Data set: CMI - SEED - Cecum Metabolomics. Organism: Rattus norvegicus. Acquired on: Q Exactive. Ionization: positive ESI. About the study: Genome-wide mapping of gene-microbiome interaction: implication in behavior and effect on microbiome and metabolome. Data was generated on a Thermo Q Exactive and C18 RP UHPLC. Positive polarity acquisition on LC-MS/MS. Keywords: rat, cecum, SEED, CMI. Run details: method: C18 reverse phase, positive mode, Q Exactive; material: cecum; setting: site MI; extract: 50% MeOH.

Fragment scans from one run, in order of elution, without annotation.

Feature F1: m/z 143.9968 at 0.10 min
[84.9598 100], [97.0077 9], [102.9482 7], [102.9703 24], [120.0236 39], [120.9813 4], [121.9662 16], [122.0192 43]

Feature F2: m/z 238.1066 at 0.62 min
[55.0548 5], [58.0656 6], [72.0809 4], [90.9767 2], [101.0596 4], [138.0546 4], [192.1015 3], [238.1052 100]

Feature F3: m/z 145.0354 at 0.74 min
[84.9597 17], [97.0076 8], [103.0542 9], [121.9661 14], [122.0192 100]

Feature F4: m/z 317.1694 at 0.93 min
[101.1404 6], [108.9349 6], [115.8769 5], [136.0480 37], [144.1137 8], [153.8225 5], [204.1108 57], [292.9193 6], [317.1696 100]

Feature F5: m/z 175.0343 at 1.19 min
[71.0608 5], [87.9069 4], [132.0808 5], [146.0599 100], [147.0636 9], [156.1019 8], [158.0945 5], [175.0344 35]

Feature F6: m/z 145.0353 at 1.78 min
[84.9599 20], [97.0077 7], [121.9661 19], [122.0192 100]

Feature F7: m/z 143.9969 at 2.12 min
[84.9598 100], [97.0076 20], [102.0128 6], [102.9702 17], [120.0236 50], [120.9809 6], [121.9661 21], [122.0191 59]

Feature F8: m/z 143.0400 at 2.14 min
[72.0810 6], [78.9972 5], [84.9598 63], [97.0076 20], [102.0130 8], [102.9703 11], [120.0235 100]

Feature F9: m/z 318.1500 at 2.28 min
[55.0546 6], [86.0965 7], [182.0972 6], [204.1109 13], [219.1137 11], [293.0796 6], [318.1537 100]

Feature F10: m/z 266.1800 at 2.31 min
[62.9677 12], [90.1110 14], [93.9094 12], [204.1388 100], [252.2003 14]

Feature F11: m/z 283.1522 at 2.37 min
[70.0650 7], [86.0963 7], [146.9651 6], [246.1452 6], [265.1399 11], [279.7568 8], [283.1521 100]

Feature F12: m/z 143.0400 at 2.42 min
[78.9973 5], [84.9598 57], [97.0076 20], [102.0130 11], [102.9705 9], [120.0236 100]

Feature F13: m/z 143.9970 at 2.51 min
[84.9598 100], [97.0077 22], [102.9703 16], [120.0235 64], [121.9661 30], [122.0192 60]

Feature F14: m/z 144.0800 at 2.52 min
[62.9297 7], [84.9598 94], [97.0076 15], [102.9702 15], [120.0235 20], [120.9815 8], [121.9662 40], [122.0192 100], [144.0807 58]

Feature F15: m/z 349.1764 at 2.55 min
[66.0113 2], [84.0809 2], [160.8280 2], [177.1717 2], [249.1240 20], [349.1758 100]

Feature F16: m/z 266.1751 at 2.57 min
[51.0633 4], [266.1741 100]

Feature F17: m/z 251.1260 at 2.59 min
[55.0546 2], [101.0595 2], [108.0978 1], [119.0853 2], [150.1274 3], [232.9282 2], [233.1144 1], [251.1254 100]

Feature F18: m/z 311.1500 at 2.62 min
[54.9831 5], [163.0903 5], [211.1443 8], [311.1462 100]

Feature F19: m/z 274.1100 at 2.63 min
[57.1015 3], [63.8484 3], [78.4073 3], [84.9593 4], [109.6750 3], [126.3353 3], [228.1024 68], [274.1071 100]

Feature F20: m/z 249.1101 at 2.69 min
[61.9372 4], [68.0180 3], [123.9154 3], [194.8038 4], [249.1085 100]

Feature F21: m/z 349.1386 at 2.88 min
[81.0701 58], [112.0113 52], [159.1165 94], [185.1329 57], [210.8540 48], [270.7020 54], [295.2044 100], [313.2165 93]

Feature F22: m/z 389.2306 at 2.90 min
[70.0657 12], [82.9441 7], [86.0968 9], [120.0444 8], [127.9070 7], [389.2331 100]

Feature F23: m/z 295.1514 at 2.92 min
[51.0028 5], [60.9588 6], [86.0475 6], [92.9445 7], [295.1503 100]

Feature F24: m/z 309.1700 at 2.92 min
[60.9967 3], [69.0703 3], [84.0810 7], [197.7924 3], [309.1676 100]

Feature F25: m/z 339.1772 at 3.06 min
[67.9249 4], [84.0814 6], [94.9168 4], [112.8408 4], [321.1682 6], [339.1771 100]

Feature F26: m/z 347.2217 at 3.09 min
[93.0699 6], [95.0857 9], [105.0698 8], [119.0855 9], [121.1014 6], [131.0855 12], [133.1011 8], [136.0623 7], [145.1009 9], [159.1171 10], [171.1169 9], [175.1120 7], [204.0653 7], [285.7186 7], [293.1902 8], [309.8026 7], [310.7049 7], [311.2015 9], [329.1125 13], [347.2255 100]

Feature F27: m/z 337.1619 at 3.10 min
[67.0208 5], [84.0809 11], [133.9278 6], [136.1610 6], [137.0460 8], [164.0167 6], [210.0414 5], [218.1548 6], [337.1621 100]

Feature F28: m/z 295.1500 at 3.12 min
[72.0811 8], [83.0483 6], [113.0701 7], [157.9705 7], [277.1411 12], [281.8642 7], [295.1498 100]

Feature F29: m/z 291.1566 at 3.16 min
[61.9850 3], [79.0541 3], [83.8827 3], [86.0963 3], [93.0699 4], [105.0699 5], [130.0550 3], [131.0858 4], [135.0803 5], [149.0955 3], [157.9716 3], [166.0866 4], [270.8710 3], [273.1852 6], [291.1566 100]

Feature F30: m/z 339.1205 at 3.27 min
[57.9420 1], [69.0700 1], [84.0809 1], [136.1549 1], [246.1162 1], [339.1204 100]

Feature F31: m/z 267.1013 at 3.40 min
[68.0934 5], [81.0702 4], [99.1186 4], [107.0490 7], [113.0093 4], [163.0472 5], [173.0600 5], [207.0809 7], [221.0957 32], [225.0909 38], [249.0902 35], [249.1473 5], [267.0994 100]

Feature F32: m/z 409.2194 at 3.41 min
[75.9752 5], [325.0745 22], [343.0839 9], [369.0646 48], [387.0755 28], [409.2203 100]

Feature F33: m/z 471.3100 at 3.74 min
[124.0756 5], [159.1179 5], [171.1173 5], [180.1020 100], [303.1687 21], [347.1604 16]

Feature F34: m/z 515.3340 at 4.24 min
[77.0026 3], [82.9278 4], [110.0709 4], [113.9018 3], [515.3362 100]

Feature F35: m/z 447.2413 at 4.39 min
[81.0701 19], [108.0479 100], [242.2709 14], [299.2396 16], [336.6757 13], [382.3112 80], [383.3154 29], [386.2720 14]

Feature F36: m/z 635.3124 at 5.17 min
[224.0594 23], [331.1360 23], [349.1434 100], [350.1462 16], [367.1533 32], [456.2181 12], [510.2271 16]

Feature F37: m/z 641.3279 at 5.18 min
[212.0658 35], [224.0657 100], [225.0690 6], [315.1672 21], [337.1497 57], [338.1532 4], [349.1496 6]

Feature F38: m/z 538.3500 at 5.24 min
[61.0450 5], [62.0844 6], [173.1522 7], [496.3093 26], [497.3232 100], [498.3290 14], [538.3495 11]

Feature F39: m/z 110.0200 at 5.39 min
[67.0545 10], [77.9990 12], [87.0041 100], [96.0093 11]

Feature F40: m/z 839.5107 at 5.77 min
[266.7014 5], [319.0896 5], [409.1828 16], [411.1978 100], [412.1971 7], [427.1939 8], [429.2097 85], [430.2121 15], [482.8093 4], [635.1315 5]
